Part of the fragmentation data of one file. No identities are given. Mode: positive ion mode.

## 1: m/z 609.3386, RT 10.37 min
103.078 / 5
316.171 / 5
609.339 / 100
609.342 / 23
609.346 / 26

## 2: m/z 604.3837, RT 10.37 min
121.068 / 15
121.071 / 9
127.077 / 10
163.078 / 32
164.083 / 7
177.132 / 56
177.136 / 15
178.134 / 8
207.099 / 9
207.103 / 25
250.163 / 9
263.165 / 45
264.035 / 5
264.163 / 14
264.171 / 9
289.691 / 15
475.234 / 10
476.234 / 8
531.299 / 35
531.409 / 6
533.308 / 6
587.372 / 7
604.383 / 100
604.391 / 79

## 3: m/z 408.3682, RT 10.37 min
107.075 / 7
133.087 / 27
133.089 / 9
134.088 / 9
134.097 / 6
151.100 / 6
177.115 / 6
195.122 / 35
195.124 / 100
195.126 / 48
195.128 / 49
196.130 / 47
247.243 / 5
281.182 / 4
286.285 / 3
325.292 / 5
357.280 / 3
367.174 / 9
367.195 / 3
371.301 / 6
389.350 / 3
391.342 / 7
391.360 / 7
392.340 / 5

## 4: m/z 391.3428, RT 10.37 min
121.029 / 25
149.022 / 15
149.024 / 23
149.026 / 100
149.028 / 37
167.035 / 29
349.181 / 6

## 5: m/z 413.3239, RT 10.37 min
175.078 / 3
339.221 / 3
377.112 / 3
377.339 / 2
413.322 / 15
413.325 / 37
413.328 / 100

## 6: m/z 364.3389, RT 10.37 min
107.072 / 6
133.087 / 5
135.083 / 10
151.022 / 4
151.098 / 48
151.100 / 100
151.101 / 28
152.100 / 3
153.105 / 7
281.180 / 6
282.190 / 8
287.278 / 5
319.284 / 6
324.290 / 4
329.257 / 7
342.197 / 5
347.320 / 5

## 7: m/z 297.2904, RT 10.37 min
95.087 / 32
105.070 / 30
109.103 / 38
111.119 / 42
121.099 / 52
130.159 / 40
147.119 / 52
151.117 / 40
179.182 / 16
186.222 / 44
186.232 / 38
189.168 / 36
221.229 / 38
253.255 / 31
256.266 / 50
256.274 / 34
256.284 / 15
270.283 / 49
281.289 / 42
297.293 / 100

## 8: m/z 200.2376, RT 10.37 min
116.144 / 1
116.146 / 10
200.238 / 86
200.241 / 100

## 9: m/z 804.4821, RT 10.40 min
105.070 / 100
105.072 / 81
105.074 / 13
106.075 / 13
121.064 / 12
129.089 / 12
130.100 / 14
131.071 / 17
131.093 / 19
133.087 / 12
147.084 / 11
147.088 / 10
152.109 / 12
155.100 / 14
177.113 / 14
177.115 / 18
181.112 / 16
193.127 / 12
205.145 / 9
225.131 / 11
402.242 / 14
657.420 / 14
787.465 / 14
789.466 / 10
804.477 / 30
804.482 / 40
804.486 / 37
804.491 / 24

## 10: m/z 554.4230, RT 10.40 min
103.039 / 22
103.041 / 73
133.087 / 24
251.152 / 28
270.891 / 18
341.180 / 7
342.188 / 24
344.381 / 5
537.400 / 21
537.407 / 40
538.396 / 12
554.428 / 100

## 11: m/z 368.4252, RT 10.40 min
368.023 / 1
368.335 / 1
368.390 / 1
368.426 / 100
368.429 / 89

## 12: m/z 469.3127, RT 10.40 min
105.067 / 10
105.069 / 2
125.098 / 17
142.943 / 12
158.906 / 6
161.100 / 7
167.143 / 9
241.224 / 22
270.158 / 9
285.022 / 9
299.072 / 8
327.202 / 8
379.186 / 10
409.207 / 6
427.163 / 2
428.180 / 11
429.155 / 9
429.158 / 5
429.168 / 4
430.177 / 10
447.175 / 6
469.310 / 24
469.314 / 71
469.317 / 100

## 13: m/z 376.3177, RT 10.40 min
103.039 / 10
103.078 / 5
119.074 / 13
127.077 / 15
165.078 / 4
218.116 / 9
293.249 / 9
325.161 / 11
335.171 / 14
335.182 / 7
335.191 / 27
335.194 / 9
336.196 / 8
353.199 / 7
353.202 / 8
358.293 / 6
376.315 / 20
376.318 / 42
376.321 / 100

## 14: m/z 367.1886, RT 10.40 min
142.938 / 100
142.942 / 83
309.194 / 72
367.186 / 94
367.189 / 93

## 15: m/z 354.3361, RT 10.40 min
95.051 / 22
95.087 / 43
95.088 / 43
95.090 / 21
97.065 / 25
97.104 / 36
101.063 / 25
111.118 / 20
114.091 / 31
119.087 / 23
133.102 / 23
133.103 / 23
137.141 / 29
139.113 / 22
151.113 / 34
167.160 / 25
180.154 / 27
210.192 / 24
250.228 / 21
277.256 / 26
319.301 / 32
319.303 / 26
319.306 / 34
320.307 / 43
336.326 / 21
336.329 / 100
337.329 / 34
354.337 / 41

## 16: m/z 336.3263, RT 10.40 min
95.085 / 100
95.087 / 19
97.102 / 21
97.105 / 24
98.062 / 24
105.072 / 39
107.072 / 21
108.087 / 23
109.100 / 21
109.101 / 28
109.103 / 19
120.094 / 23
123.119 / 62
125.047 / 25
147.117 / 18
152.107 / 18
209.226 / 29
224.203 / 25
274.264 / 22
277.293 / 26
283.248 / 18
301.284 / 9
301.290 / 8
301.292 / 21
319.301 / 24
319.309 / 11
320.307 / 15
336.326 / 17

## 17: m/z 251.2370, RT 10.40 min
95.050 / 2
95.087 / 3
96.059 / 2
97.065 / 3
97.066 / 3
97.068 / 2
105.070 / 1
105.074 / 2
106.079 / 1
107.085 / 7
108.092 / 2
109.067 / 2
109.068 / 1
109.103 / 2
109.106 / 1
112.123 / 2
121.101 / 2
125.096 / 4
125.098 / 6
137.135 / 2
138.109 / 2
151.150 / 2
181.161 / 2
181.163 / 3
195.179 / 2
210.196 / 2
233.229 / 1
251.239 / 100

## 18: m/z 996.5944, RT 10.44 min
101.061 / 28
102.066 / 26
105.069 / 32
105.070 / 100
105.072 / 21
105.074 / 37
105.075 / 23
131.071 / 26
132.992 / 7
133.089 / 17
133.092 / 23
133.094 / 19
138.057 / 22
153.093 / 18
158.193 / 15
177.115 / 27
177.117 / 21
443.144 / 14
675.012 / 3
996.604 / 3

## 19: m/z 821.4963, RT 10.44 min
101.060 / 37
105.070 / 100
105.072 / 24
105.074 / 41
105.075 / 34
106.072 / 8
106.074 / 30
121.069 / 10
131.086 / 28
133.083 / 28
133.085 / 45
133.087 / 27
133.089 / 45
133.091 / 15
177.117 / 26
253.172 / 15
456.297 / 21
500.347 / 13
605.366 / 21
724.081 / 12
727.496 / 21
728.848 / 23
737.354 / 14
815.496 / 46
819.513 / 15
821.496 / 40
821.500 / 34
821.505 / 26

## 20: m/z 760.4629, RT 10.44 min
102.068 / 30
105.070 / 93
105.072 / 100
106.075 / 28
121.066 / 21
121.069 / 20
131.084 / 26
133.087 / 56
133.089 / 65
143.123 / 28
147.105 / 19
153.103 / 32
171.108 / 19
175.118 / 20
190.121 / 23
325.210 / 27
337.216 / 24
495.309 / 27
588.172 / 19
617.746 / 33
638.175 / 27
758.495 / 22
758.508 / 20
760.455 / 78
760.459 / 36
760.463 / 75
760.468 / 75
760.472 / 68

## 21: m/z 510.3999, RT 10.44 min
103.038 / 23
103.041 / 100
103.042 / 56
103.046 / 17
103.079 / 13
105.036 / 18
107.089 / 16
119.071 / 14
121.087 / 12
177.115 / 19
191.092 / 20
235.120 / 12
238.117 / 16
251.149 / 16
286.288 / 12
297.154 / 23
300.256 / 12
371.167 / 11
427.118 / 14
429.194 / 17
468.178 / 11
493.359 / 18
493.373 / 46
493.376 / 53
493.380 / 79
494.381 / 35
510.401 / 45
510.404 / 54

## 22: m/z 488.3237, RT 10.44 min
105.033 / 2
107.071 / 4
112.114 / 4
133.087 / 3
133.089 / 6
134.082 / 4
139.151 / 3
195.124 / 9
195.126 / 4
195.131 / 2
205.940 / 3
213.114 / 3
285.281 / 2
391.339 / 14
391.342 / 40
391.345 / 100
391.348 / 45
392.343 / 5
392.346 / 22
392.349 / 15
392.352 / 16
393.348 / 3
393.357 / 3
408.370 / 4
408.373 / 3
408.376 / 3
408.408 / 4
409.376 / 3

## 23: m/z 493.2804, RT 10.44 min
97.015 / 3
102.092 / 2
126.984 / 2
136.923 / 2
371.310 / 2
406.172 / 3
413.322 / 18
413.325 / 78
413.328 / 100
413.331 / 34
413.363 / 3
414.189 / 2
414.324 / 7
414.328 / 21
414.331 / 28
414.334 / 4
414.341 / 5
457.351 / 3

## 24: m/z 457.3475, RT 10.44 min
105.036 / 9
107.085 / 16
136.921 / 5
154.935 / 9
221.198 / 11
277.219 / 13
285.113 / 11
361.173 / 8
374.178 / 5
379.183 / 10
380.193 / 5
398.237 / 8
401.172 / 10
401.340 / 7
415.113 / 2
441.320 / 9
457.344 / 26
457.347 / 18
457.351 / 100
457.354 / 19

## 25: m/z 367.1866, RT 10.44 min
105.070 / 11
142.940 / 14
142.942 / 46
285.137 / 18
327.202 / 16
328.209 / 21
328.226 / 16
334.321 / 7
367.189 / 100

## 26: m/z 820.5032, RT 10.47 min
105.067 / 45
105.070 / 100
105.072 / 44
106.080 / 4
109.078 / 32
109.104 / 4
121.068 / 22
122.076 / 29
133.089 / 65
137.132 / 18
145.088 / 18
149.098 / 5
172.112 / 22
177.113 / 19
374.221 / 27
529.345 / 40
579.341 / 18
753.450 / 32
761.008 / 8
801.473 / 11
803.478 / 17
803.483 / 25
803.492 / 15
820.495 / 46
820.499 / 26
820.504 / 94
820.509 / 45
820.513 / 45

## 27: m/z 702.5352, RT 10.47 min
100.079 / 30
128.105 / 25
129.092 / 16
133.087 / 27
142.940 / 30
196.916 / 18
383.213 / 12
413.328 / 23
481.313 / 20
486.078 / 22
497.347 / 16
520.295 / 38
623.399 / 13
648.355 / 22
649.309 / 13
659.431 / 5
662.999 / 19
666.462 / 11
669.456 / 28
687.435 / 10
700.531 / 29
700.544 / 12
702.528 / 24
702.532 / 43
702.536 / 100
702.540 / 76
702.545 / 21

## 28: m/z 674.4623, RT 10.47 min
107.051 / 16
206.133 / 14
220.182 / 16
267.122 / 20
323.178 / 18
374.257 / 15
376.241 / 14
380.258 / 15
399.269 / 22
421.285 / 18
489.240 / 15
489.254 / 36
545.308 / 32
545.312 / 24
545.316 / 100
545.323 / 26
546.305 / 47
546.309 / 18
546.316 / 39
546.320 / 16
546.324 / 16
601.372 / 43
601.376 / 63
601.380 / 25
601.384 / 17
659.452 / 14
659.472 / 15
674.462 / 28

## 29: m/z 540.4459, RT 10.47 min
97.102 / 3
98.106 / 4
133.080 / 5
133.087 / 13
133.089 / 24
237.199 / 4
241.246 / 3
241.259 / 5
265.166 / 3
285.283 / 8
327.202 / 3
327.205 / 3
327.208 / 13
327.210 / 3
327.222 / 3
328.209 / 6
330.308 / 5
330.316 / 3
484.397 / 3
523.421 / 73
523.424 / 43
523.428 / 24
523.446 / 5
524.426 / 13
524.430 / 27
540.441 / 13
540.448 / 46
540.452 / 100

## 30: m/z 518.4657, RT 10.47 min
101.082 / 18
113.983 / 11
144.961 / 13
175.026 / 17
198.151 / 20
211.185 / 30
397.143 / 14
436.113 / 13
436.176 / 7
438.158 / 10
438.162 / 69
438.178 / 12
439.115 / 13
439.121 / 13
439.164 / 14
455.133 / 11
456.169 / 14
456.179 / 7
473.173 / 15
478.291 / 12
479.187 / 21
479.194 / 18
479.197 / 10
481.292 / 7
518.461 / 13
518.465 / 47
518.469 / 100
518.472 / 44

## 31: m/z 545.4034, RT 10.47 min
453.345 / 1
463.236 / 3
494.275 / 3
530.371 / 2
545.401 / 14
545.404 / 67
545.408 / 100

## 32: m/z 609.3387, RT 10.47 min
175.099 / 15
271.117 / 5
282.190 / 9
360.240 / 9
388.250 / 6
609.339 / 100
609.342 / 37
609.346 / 73

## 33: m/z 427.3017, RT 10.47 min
133.087 / 13
151.096 / 7
151.098 / 14
169.010 / 7
272.157 / 4
296.198 / 6
323.306 / 7
347.131 / 7
348.319 / 8
350.833 / 2
373.347 / 9
375.325 / 7
385.176 / 4
385.226 / 5
386.250 / 4
388.726 / 1
427.297 / 29
427.301 / 24
427.304 / 100
427.307 / 96

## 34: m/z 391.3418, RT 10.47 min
97.104 / 15
149.022 / 26
149.024 / 30
149.026 / 100
149.028 / 32
150.029 / 10
167.037 / 13
167.039 / 11
167.041 / 18
195.131 / 13
198.229 / 14
213.190 / 13
265.256 / 10
269.250 / 13
319.306 / 4
391.342 / 16
391.345 / 6

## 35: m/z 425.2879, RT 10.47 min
102.128 / 4
149.049 / 1
186.079 / 5
195.128 / 5
295.201 / 3
367.189 / 3
368.195 / 2
379.334 / 3
383.244 / 3
408.271 / 3
425.284 / 37
425.287 / 45
425.291 / 100
425.294 / 28

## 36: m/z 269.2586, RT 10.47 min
97.102 / 64
102.127 / 59
102.128 / 39
111.118 / 75
158.193 / 36
186.222 / 100
187.228 / 26
226.254 / 34
269.260 / 31

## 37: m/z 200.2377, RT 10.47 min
114.128 / 1
114.130 / 3
116.144 / 7
116.146 / 11
116.147 / 2
117.151 / 1
198.207 / 2
200.238 / 72
200.241 / 100

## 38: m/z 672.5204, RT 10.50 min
105.072 / 22
131.071 / 4
133.087 / 34
133.089 / 17
265.168 / 10
381.143 / 10
391.345 / 2
415.248 / 9
459.276 / 15
459.279 / 20
459.286 / 8
459.337 / 3
493.338 / 11
597.387 / 10
614.988 / 6
638.215 / 7
672.522 / 16
672.526 / 36
672.530 / 100

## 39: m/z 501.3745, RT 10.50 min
99.897 / 2
121.106 / 2
249.956 / 2
305.255 / 2
379.140 / 1
406.182 / 1
415.187 / 1
447.372 / 2
461.283 / 2
501.376 / 36
501.380 / 100

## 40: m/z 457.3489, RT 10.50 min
176.976 / 1
375.181 / 2
377.177 / 1
379.316 / 2
395.174 / 2
412.676 / 1
441.323 / 3
457.347 / 40
457.351 / 71
457.354 / 100

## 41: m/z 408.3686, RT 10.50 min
127.150 / 7
133.087 / 7
133.089 / 3
134.092 / 5
151.100 / 6
177.117 / 5
195.122 / 9
195.124 / 33
195.126 / 8
195.128 / 10
285.283 / 12
347.317 / 12
367.186 / 9
367.332 / 7
368.192 / 6
391.254 / 5
391.342 / 27
391.345 / 100
391.348 / 52
392.324 / 9
392.343 / 20
392.346 / 23
392.349 / 5
392.355 / 4
392.358 / 3
392.365 / 9
393.348 / 5
393.354 / 6

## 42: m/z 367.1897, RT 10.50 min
105.070 / 16
115.053 / 9
125.985 / 14
131.069 / 6
141.961 / 15
142.942 / 15
213.061 / 14
241.099 / 8
261.261 / 26
263.265 / 16
278.296 / 11
285.145 / 6
287.133 / 7
289.258 / 13
325.221 / 9
327.199 / 13
349.290 / 2
350.304 / 15
350.309 / 10
367.186 / 57
367.189 / 39
367.192 / 100

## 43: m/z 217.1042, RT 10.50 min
95.898 / 16
116.973 / 11
126.968 / 11
128.065 / 11
133.931 / 10
133.932 / 6
156.076 / 2
156.963 / 14
172.101 / 13
172.141 / 19
176.953 / 15
217.105 / 45
217.107 / 100

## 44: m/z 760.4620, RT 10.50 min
105.072 / 100
106.075 / 24
121.069 / 37
131.091 / 41
133.092 / 30
150.101 / 25
181.103 / 21
294.146 / 16
463.274 / 44
552.342 / 27
554.048 / 18
619.397 / 52
699.436 / 18
742.469 / 24
744.446 / 10
760.472 / 75

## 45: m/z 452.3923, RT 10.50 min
125.135 / 3
133.085 / 9
133.089 / 8
177.115 / 9
221.140 / 2
239.152 / 15
240.155 / 3
285.283 / 7
286.280 / 4
329.306 / 2
347.320 / 3
435.371 / 100
436.377 / 26
436.384 / 12
452.396 / 3

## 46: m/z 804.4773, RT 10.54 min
105.070 / 77
105.072 / 100
105.074 / 28
105.075 / 27
105.077 / 18
106.075 / 21
111.048 / 20
121.068 / 19
124.082 / 28
131.069 / 28
131.086 / 20
131.087 / 19
133.087 / 34
133.091 / 37
134.092 / 21
149.098 / 18
149.100 / 20
176.130 / 22
225.129 / 22
225.134 / 17
235.154 / 22
488.303 / 26
616.286 / 17
634.404 / 27
802.502 / 17
804.469 / 39
804.477 / 17
804.486 / 59

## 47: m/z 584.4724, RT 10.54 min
97.101 / 18
101.063 / 16
133.087 / 19
133.089 / 23
133.091 / 76
168.103 / 17
177.117 / 16
177.121 / 30
217.123 / 65
290.173 / 23
371.222 / 36
371.228 / 65
371.231 / 25
371.234 / 49
391.345 / 17
397.231 / 17
461.100 / 30
470.324 / 17
477.096 / 19
480.146 / 16
567.441 / 21
567.448 / 30
567.452 / 40
568.454 / 17
584.468 / 30
584.472 / 100
584.476 / 55
584.480 / 29

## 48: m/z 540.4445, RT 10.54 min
136.926 / 14
177.115 / 18
221.137 / 13
315.197 / 14
326.867 / 3
327.199 / 33
327.202 / 100
327.205 / 59
371.164 / 13
417.383 / 17
450.261 / 32
457.192 / 15
478.146 / 15
501.440 / 17
503.417 / 7
523.414 / 13
523.417 / 42
523.421 / 27
523.424 / 47
523.439 / 12
523.479 / 13
524.423 / 26
525.408 / 6
525.842 / 6
526.912 / 5
540.437 / 15
540.448 / 81
540.452 / 92

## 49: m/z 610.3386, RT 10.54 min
104.080 / 29
133.087 / 28
177.113 / 22
212.137 / 25
215.132 / 44
221.142 / 22
226.152 / 22
242.160 / 23
242.168 / 21
267.177 / 24
276.160 / 45
294.200 / 21
303.188 / 25
327.188 / 34
332.203 / 35
338.741 / 29
346.984 / 27
351.239 / 24
353.235 / 53
367.186 / 28
376.238 / 34
418.853 / 47
531.263 / 36
545.319 / 35
558.334 / 23
587.751 / 29
610.338 / 46
610.341 / 100

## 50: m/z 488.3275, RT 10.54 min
118.080 / 5
121.066 / 8
133.083 / 6
133.087 / 4
134.108 / 6
134.944 / 6
136.930 / 6
177.110 / 5
178.121 / 8
189.094 / 5
195.128 / 7
211.180 / 7
383.179 / 4
391.342 / 67
391.345 / 100
391.348 / 46
391.351 / 16
392.336 / 4
392.343 / 10
392.346 / 26
392.349 / 11
392.352 / 25
408.373 / 7
409.367 / 5
435.315 / 5
443.144 / 4
472.324 / 5
473.341 / 5

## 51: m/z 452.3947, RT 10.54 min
127.150 / 6
127.151 / 8
133.087 / 11
133.089 / 4
149.026 / 7
151.101 / 6
159.957 / 6
177.117 / 12
239.147 / 9
239.150 / 8
239.152 / 35
239.155 / 17
285.283 / 13
286.283 / 5
372.346 / 6
392.346 / 5
435.368 / 27
435.371 / 100
435.374 / 54
435.394 / 9
436.364 / 5
436.367 / 9
436.371 / 12
436.377 / 5
436.380 / 23
437.371 / 6
452.396 / 16
452.400 / 7

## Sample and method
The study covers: Penicillium atramentosum, Vibrio cholerae O1 biovar El Tor
MS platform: timsTOF fleX
Study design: Raw timsTOF fleX data were converted to open formats (mzML, imzML) with the TIMSCONVERT workflow to preserve ion mobility data. Samples include extracts from Penicillium atramentosum and Vibrio cholerae, alongside a methanol solvent control.
Preparation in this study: LC-TIMS-MS/MS and MALDI-TIMS-qTOF imaging on a timsTOF fleX; samples at 1 mg/mL in methanol.
Method: timsTOF fleX
Title: TIMSCONVERT Raw Data LC-TIMS-MS/MS MALDI-TIMS-qTOF-DD MAALDI-TIMS-qTOF-IMS
Accession: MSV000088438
